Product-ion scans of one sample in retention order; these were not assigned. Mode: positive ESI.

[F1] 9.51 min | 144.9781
121.966 100
131.961 18
116.973 4
132.966 3
121.832 3
133.964 3

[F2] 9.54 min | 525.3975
522.595 100
523.601 34
525.393 28
190.901 14
278.295 8
136.084 7
523.312 7
165.102 7
523.372 7
168.998 7

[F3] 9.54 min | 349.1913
349.187 100
347.185 10
107.070 5
85.027 4
151.094 4
293.139 4
325.905 3
135.111 3
261.112 3

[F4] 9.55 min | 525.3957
522.599 100
523.605 69
522.562 51
525.391 39
523.572 21
190.901 17
522.735 10
523.237 9
113.130 8
184.084 8

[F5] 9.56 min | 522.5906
522.597 100
190.904 12
177.059 7
520.327 7
109.066 6
318.847 5
124.090 5
237.115 5
519.338 5
177.012 4

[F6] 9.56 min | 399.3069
399.308 100
397.176 10
378.027 9
210.104 9
289.913 7
375.934 7
231.085 6
308.983 6
336.988 6
337.198 6

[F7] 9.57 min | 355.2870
355.282 100
353.262 10
156.010 8
147.132 7
177.077 7
300.005 7
312.997 7
336.319 7
353.125 6
193.076 6

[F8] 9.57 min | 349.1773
347.177 100
153.042 44
289.151 40
178.099 39
187.026 37
149.060 35
211.102 33
263.127 32
135.004 29
133.926 28

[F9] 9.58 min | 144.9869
121.967 100
131.962 12
87.061 4
132.964 3
123.966 2

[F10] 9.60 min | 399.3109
399.308 100
115.962 12
397.322 10
296.984 7
243.952 7
397.180 7
117.970 6
378.003 5
122.064 5
255.126 5

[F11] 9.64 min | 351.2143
349.181 100
351.211 75
349.126 11
81.070 9
214.127 9
95.087 8
220.089 8
308.111 8
226.945 7
333.169 7

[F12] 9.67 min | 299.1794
299.184 100
177.127 8
230.980 7
281.243 7
243.120 6
265.177 6
201.127 5
297.161 5
145.018 5
245.022 5

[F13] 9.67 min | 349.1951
347.178 100
333.198 96
125.030 72
118.088 55
200.994 51
134.103 47
303.090 47
223.092 43
322.102 40
289.133 38

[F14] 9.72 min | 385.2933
385.296 100
383.291 8
383.149 6
146.079 6
338.345 6
267.125 5
350.301 5
95.047 5
205.040 5
338.384 5

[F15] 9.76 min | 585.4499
585.445 100
558.021 17
97.065 11
583.401 11
147.953 10
310.310 9
251.130 9
281.312 8
464.011 8
129.985 8

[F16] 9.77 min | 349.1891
347.182 100
320.194 62
151.097 58
238.114 58
193.083 52
325.244 52
333.213 52
206.070 48
251.174 48
333.247 44

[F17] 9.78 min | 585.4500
585.450 100
217.105 4
583.349 4
303.167 3
383.180 3
271.959 3
293.180 3
343.043 3
359.112 3
123.043 3

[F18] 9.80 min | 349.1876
349.186 100
347.173 12
85.039 7
347.202 6
267.135 4
157.978 4
316.690 4
90.979 4
180.859 4

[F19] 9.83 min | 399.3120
399.309 100
378.004 11
368.000 10
133.973 9
397.167 7
115.961 7
173.080 7
239.088 5
341.177 5
382.235 5

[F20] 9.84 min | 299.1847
299.182 100
283.184 11
195.099 7
151.109 6
135.126 6
179.989 6
251.240 6
297.213 6
193.063 5
297.294 5

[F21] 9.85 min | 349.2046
347.179 100
251.122 94
263.163 94
136.050 82
219.099 76
285.225 73
347.220 67
290.145 61
233.080 55
322.175 48

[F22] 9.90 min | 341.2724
341.268 100
339.347 11
217.087 10
137.065 6
149.096 6
111.004 6
281.176 6
281.000 5
190.903 5
193.087 5

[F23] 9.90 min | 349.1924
347.193 100
347.163 57
308.992 27
261.148 23
275.154 23
147.119 17

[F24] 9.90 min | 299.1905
253.176 100
268.097 61
199.037 50
283.177 50
196.130 46
208.965 39

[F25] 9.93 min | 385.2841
383.308 100
298.139 76
173.095 72
276.909 63
327.141 63
293.100 61
383.270 59
257.106 52
235.999 46
245.074 43

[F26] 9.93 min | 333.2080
107.973 100
135.001 54
224.142 51
331.015 51
331.206 51
123.043 49
247.129 49
317.206 49
123.079 46
331.182 44

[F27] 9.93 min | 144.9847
121.966 100
144.981 25
131.963 13
123.962 10
133.963 6
124.013 5
114.956 4
138.952 4
86.063 3
85.943 3

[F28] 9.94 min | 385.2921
385.292 100
383.280 13
137.059 6
196.071 5
222.120 5
383.204 5
222.969 4
169.196 3
289.113 3
95.078 3

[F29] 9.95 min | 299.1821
299.183 100
87.062 11
233.981 9
254.082 8
283.168 7
253.173 6
243.106 6
278.895 6
297.160 5
117.961 5

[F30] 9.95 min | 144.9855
121.966 100
144.984 31
131.962 12
123.957 5
103.954 5
122.046 4
100.101 2
122.971 2

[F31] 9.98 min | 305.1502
303.137 100
286.175 38
97.099 37
107.051 30
280.910 28
254.946 27
300.888 27
191.069 26
278.027 21

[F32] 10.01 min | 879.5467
217.105 100
218.108 14
837.062 9
325.141 7
207.009 7
191.900 6
438.287 6
670.465 6
215.130 6
543.379 6

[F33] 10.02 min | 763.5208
101.073 100
290.916 11
351.181 10
102.069 9
186.123 9
366.836 9
622.975 9
97.076 9
524.256 7
761.289 7

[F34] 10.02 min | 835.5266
173.079 100
175.087 11
174.071 8
209.081 8
254.983 8
167.118 6
342.071 6
691.476 6
832.583 5
833.055 5

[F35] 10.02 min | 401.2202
399.310 100
352.677 25
378.003 23
262.056 17
147.119 11
368.004 11
353.174 10
211.093 10
390.208 10
227.995 9

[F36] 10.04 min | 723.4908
685.436 100
686.438 32
663.454 14
495.266 8
664.459 8
551.328 6
439.204 6
687.445 6
607.393 5
383.143 3

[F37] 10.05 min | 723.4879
685.436 100
686.438 25
663.447 11
551.327 8
664.455 7
495.264 7
607.391 6
687.442 5
439.207 4
608.407 3

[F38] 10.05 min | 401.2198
399.309 100
352.682 21
353.678 13
190.901 7
353.189 7
378.003 6
401.214 6
191.139 5
229.919 5
389.711 5

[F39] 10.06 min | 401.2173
399.307 100
377.999 33
352.675 20
367.996 20
357.997 13
117.960 10
115.963 10
387.041 9
360.201 8
380.002 7

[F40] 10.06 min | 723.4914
685.435 100
686.438 39
663.450 18
495.259 8
551.330 6
664.452 6
439.204 5
607.391 5
687.449 4
384.140 3

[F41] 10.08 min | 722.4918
685.435 100
686.443 29
663.455 18
495.267 18
551.327 12
439.202 7
664.455 7
607.375 5
496.280 5
608.388 5

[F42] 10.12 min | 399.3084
399.308 100
353.689 11
115.964 10
353.184 8
162.996 8
397.285 6
133.979 5
280.082 5
209.098 5
223.130 5

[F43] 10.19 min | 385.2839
383.278 100
383.177 28
146.975 25
139.092 20
159.118 20
298.146 20
325.213 20
181.084 17
124.045 17
137.056 17

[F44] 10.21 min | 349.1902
349.185 100
347.167 7
285.977 5
109.075 4
158.021 4
333.296 4
209.125 3
235.095 3
238.878 3
183.001 3

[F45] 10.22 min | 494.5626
242.289 100
265.109 100
318.799 81
154.969 78
237.130 72
158.964 69
492.539 69
150.953 66
222.927 66
493.047 66

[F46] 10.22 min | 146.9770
123.964 100
146.980 50
133.962 15
132.965 5
92.990 4
118.967 4

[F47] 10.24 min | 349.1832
349.184 100
266.108 4
347.115 4
347.212 4
291.120 4
151.089 3
253.976 3
347.182 3
347.164 3

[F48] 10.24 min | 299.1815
299.183 100
297.162 14
253.180 11
228.898 8
216.052 7
89.059 6
281.172 6
97.066 5
128.993 5
155.066 5

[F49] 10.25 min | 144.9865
121.966 100
144.983 26
131.963 23
123.961 3

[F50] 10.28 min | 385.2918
385.291 100
383.275 12
383.165 9
195.026 7
144.025 7
210.088 6
210.948 6
217.081 6
179.072 5
293.174 5

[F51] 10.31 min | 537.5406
282.278 100
537.534 38
281.298 27
283.285 14
299.308 12
489.806 12
267.113 11
123.049 9
203.056 7
487.817 7

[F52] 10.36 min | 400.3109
400.309 100
117.956 43
367.996 15
115.964 14
234.952 14
116.968 13
232.062 13
149.042 12
341.168 12
398.302 12

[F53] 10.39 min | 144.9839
121.966 100
144.982 26
131.962 18
114.963 2

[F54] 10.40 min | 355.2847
355.285 100
241.085 11
314.139 11
153.041 8
251.868 8
132.970 8
286.982 7
310.021 6
82.940 6
200.138 5

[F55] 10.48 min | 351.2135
349.185 100
351.216 97
170.009 10
251.118 10
261.146 10
349.230 9
95.053 8
212.120 8
245.109 8
283.152 7

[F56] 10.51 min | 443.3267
441.206 100
152.081 59
199.073 52
135.012 48
217.017 48
262.984 47
308.164 47
441.361 47
197.083 45
441.322 45
